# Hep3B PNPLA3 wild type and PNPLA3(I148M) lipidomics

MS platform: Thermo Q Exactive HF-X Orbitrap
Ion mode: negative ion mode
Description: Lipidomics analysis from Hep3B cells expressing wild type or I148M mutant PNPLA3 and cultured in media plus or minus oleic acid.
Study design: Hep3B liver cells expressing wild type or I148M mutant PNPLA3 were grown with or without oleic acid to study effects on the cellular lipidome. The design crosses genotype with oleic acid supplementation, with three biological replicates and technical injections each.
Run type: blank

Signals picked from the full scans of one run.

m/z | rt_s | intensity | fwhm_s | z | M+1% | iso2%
313.079 | 1001 | 3.8e5 | 6 | 1 | 17 | 14
1535.354 | 1001 | 2.1e5 | 6 | 1 | 78 | 77
1560.374 | 1001 | 1.8e5 | 6 | 1 | 125 | -
1534.355 | 1001 | 1.3e5 | 6 | - | - | -
224.027 | 1001 | 9.8e4 | 5 | - | - | -
1533.353 | 1001 | 8.6e4 | 5 | - | - | -
297.047 | 1001 | 8.3e4 | 6 | - | - | -
240.059 | 1001 | 7.6e4 | 5 | - | - | -
521.494 | 1002 | 7.6e4 | 77 | - | - | -
1029.870 | 1007 | 9.5e4 | 12 | - | - | -
1125.849 | 1008 | 8.2e4 | 8 | 1 | 81 | 41
1011.872 | 1009 | 4.6e5 | 8 | 1 | 83 | 28
1079.859 | 1009 | 2.8e5 | 9 | 1 | 77 | 31
991.903 | 1009 | 1.1e5 | 6 | 1 | 61 | -
1001.842 | 1009 | 9.7e4 | 6 | 1 | 43 | 38
741.652 | 1018 | 8.1e4 | 9 | 1 | 40 | -
496.482 | 1019 | 2.2e5 | 111 | - | - | -
202.929 | 1020 | 1.3e5 | 6 | - | - | -
495.478 | 1023 | 5.2e5 | 110 | - | - | -
223.028 | 1024 | 6.5e5 | 5 | - | - | -
239.059 | 1024 | 5.5e5 | 6 | - | - | -
242.943 | 1024 | 4.6e5 | 455 | - | - | -
313.078 | 1024 | 3.2e5 | 6 | 1 | 19 | -
214.232 | 1024 | 7.8e4 | 11 | - | - | -
224.027 | 1024 | 7.7e4 | 6 | - | - | -
1617.402 | 1025 | 1.5e6 | 5 | 1 | 151 | -
1685.391 | 1025 | 1.2e6 | 6 | 1 | 159 | -
1634.390 | 1025 | 1.3e5 | 6 | 1 | 143 | -
1731.383 | 1025 | 1.2e5 | 6 | 1 | 140 | -
1608.374 | 1025 | 1.0e5 | 6 | 1 | 157 | -
1399.234 | 1025 | 9.0e4 | 9 | 1 | 76 | 68
214.234 | 1026 | 7.9e4 | 28 | - | - | -
1398.235 | 1028 | 9.1e4 | 7 | - | - | -
1705.201 | 1031 | 8.6e4 | 62 | 1 | 88 | -
1079.859 | 1042 | 4.8e5 | 6 | 1 | 73 | 27
665.621 | 1042 | 1.7e5 | 6 | - | - | -
1001.842 | 1042 | 1.4e5 | 7 | 1 | 80 | 51
1125.848 | 1042 | 1.3e5 | 7 | 1 | 93 | 44
733.607 | 1042 | 1.1e5 | 5 | 1 | 38 | -
1011.871 | 1042 | 9.9e5 | 8 | 1 | 71 | 24
1029.868 | 1042 | 1.4e5 | 10 | 1 | 38 | -
991.903 | 1043 | 1.2e5 | 7 | 1 | 81 | 29
1708.410 | 1045 | 9.9e4 | 4 | 1 | 135 | -
1692.423 | 1046 | 2.1e6 | 5 | 1 | 125 | -
1691.422 | 1046 | 1.2e6 | 5 | - | - | -
1759.408 | 1046 | 1.0e6 | 5 | 1 | 167 | -
239.059 | 1046 | 5.6e5 | 5 | - | - | -
223.028 | 1046 | 5.6e5 | 5 | - | - | -
313.079 | 1046 | 2.6e5 | 5 | 1 | 19 | -
1806.400 | 1046 | 1.4e5 | 5 | 1 | 121 | 104
446.906 | 1046 | 9.9e4 | 447 | - | - | -
553.521 | 1046 | 9.1e4 | 84 | 1 | 53 | -
224.027 | 1046 | 8.9e4 | 5 | - | - | -
214.234 | 1046 | 7.8e4 | 27 | - | - | -
509.494 | 1049 | 7.3e5 | 81 | 1 | 35 | 7
567.537 | 1049 | 1.4e5 | 135 | - | - | -
549.525 | 1050 | 8.9e4 | 97 | - | - | -
535.510 | 1050 | 7.9e4 | 60 | - | - | -
498.153 | 1050 | 7.5e4 | 17 | - | - | -
1310.121 | 1051 | 3.9e5 | 7 | 1 | 101 | 45
1378.107 | 1051 | 9.7e4 | 7 | 1 | 85 | 49
1833.427 | 1064 | 7.5e5 | 6 | - | - | -
239.059 | 1064 | 4.4e5 | 5 | - | - | -
223.028 | 1064 | 3.7e5 | 5 | - | - | -
313.078 | 1064 | 2.1e5 | 5 | 1 | 27 | -
1756.411 | 1064 | 8.4e4 | 5 | 1 | 131 | -
214.232 | 1064 | 8.2e4 | 8 | - | - | -
1782.428 | 1064 | 7.5e4 | 5 | 1 | 137 | -
1879.415 | 1064 | 7.5e4 | 5 | 1 | 140 | -
1834.428 | 1065 | 1.4e6 | 5 | 1 | 123 | -
1765.440 | 1065 | 1.0e6 | 5 | 1 | 160 | -
214.234 | 1067 | 8.2e4 | 4 | - | - | -
523.510 | 1075 | 4.9e5 | 110 | - | - | -
1839.459 | 1081 | 8.3e5 | 5 | 1 | 174 | -
1907.445 | 1081 | 6.1e5 | 5 | 1 | 173 | -
223.028 | 1081 | 3.5e5 | 5 | - | - | -
239.059 | 1081 | 3.2e5 | 5 | - | - | -
313.078 | 1081 | 2.3e5 | 5 | 1 | 14 | -
1831.428 | 1081 | 9.7e4 | 5 | 1 | 115 | 85
1954.437 | 1081 | 9.2e4 | 5 | 1 | 124 | -
524.513 | 1094 | 2.0e5 | 103 | - | - | -
581.552 | 1094 | 7.7e4 | 56 | 1 | 44 | -
1914.477 | 1095 | 1.2e6 | 5 | 1 | 129 | -
1913.476 | 1095 | 6.0e5 | 5 | - | - | -
1981.463 | 1095 | 3.0e5 | 5 | 1 | 161 | -
239.059 | 1095 | 2.6e5 | 5 | - | - | -
223.028 | 1095 | 2.3e5 | 5 | - | - | -
538.529 | 1095 | 2.2e5 | 97 | 1 | 25 | -
313.078 | 1096 | 1.5e5 | 5 | - | - | -
599.562 | 1096 | 7.6e4 | 55 | 1 | 49 | -
619.480 | 1097 | 8.4e4 | 71 | - | - | -
563.541 | 1104 | 7.6e4 | 40 | - | - | -
537.525 | 1108 | 5.5e5 | 115 | - | - | -
1987.494 | 1109 | 4.0e5 | 5 | 1 | 192 | -
239.060 | 1109 | 2.4e5 | 5 | - | - | -
223.028 | 1109 | 2.1e5 | 5 | - | - | -
313.079 | 1109 | 1.4e5 | 5 | - | - | -
313.079 | 1121 | 9.2e4 | 5 | - | - | -
239.059 | 1122 | 1.7e5 | 5 | - | - | -
223.028 | 1122 | 1.6e5 | 5 | - | - | -
